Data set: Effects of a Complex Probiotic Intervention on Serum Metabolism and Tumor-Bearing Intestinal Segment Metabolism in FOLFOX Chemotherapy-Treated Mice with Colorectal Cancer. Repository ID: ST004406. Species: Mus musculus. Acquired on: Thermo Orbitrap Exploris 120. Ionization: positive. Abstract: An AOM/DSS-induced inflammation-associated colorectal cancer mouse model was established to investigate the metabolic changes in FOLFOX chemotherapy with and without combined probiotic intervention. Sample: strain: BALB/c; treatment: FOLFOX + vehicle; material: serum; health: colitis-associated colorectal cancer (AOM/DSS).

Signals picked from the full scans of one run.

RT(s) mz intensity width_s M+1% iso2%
103 703.793 1.8e6 6 - -
103 1075.331 1.5e6 4 - -
103 79.733 1.3e6 5 - -
103 1067.354 1.2e6 5 - -
103 79.844 6.2e5 3 - -
104 703.083 2.7e6 5 151 -
104 80.618 1.3e6 3 - -
104 115.087 6.2e5 8 - -
105 176.019 2.5e6 6 - -
105 761.628 1.2e6 5 - -
105 807.570 1.0e6 13 - -
105 724.058 1.0e6 5 - -
105 82.393 8.7e5 5 - -
105 82.504 4.6e5 7 - -
105 1065.852 3.1e6 6 112 -
105 1073.835 3.0e6 5 77 -
105 714.564 2.5e6 6 - -
105 78.510 2.4e6 6 - -
105 77.950 2.4e6 5 - -
105 721.542 2.4e6 4 50 -
105 175.896 1.9e6 7 - -
105 801.540 1.7e6 5 - -
105 550.330 9.2e5 5 - -
105 176.146 9.0e5 8 - -
105 176.142 8.3e5 6 - -
105 175.891 8.2e5 8 - -
105 175.641 6.7e5 4 - -
105 80.729 6.3e5 8 - -
106 739.511 2.2e6 8 - -
106 80.618 1.6e6 3 - -
106 727.515 1.2e6 4 - -
106 699.539 1.1e6 7 - -
106 622.478 8.8e5 5 - -
107 371.264 2.5e6 6 47 -
107 687.543 2.4e6 5 29 -
107 621.495 1.9e6 5 - -
107 724.548 1.7e6 7 - -
107 572.372 1.4e6 6 - -
107 76.841 6.4e5 3 - -
107 391.777 5.9e5 9 - -
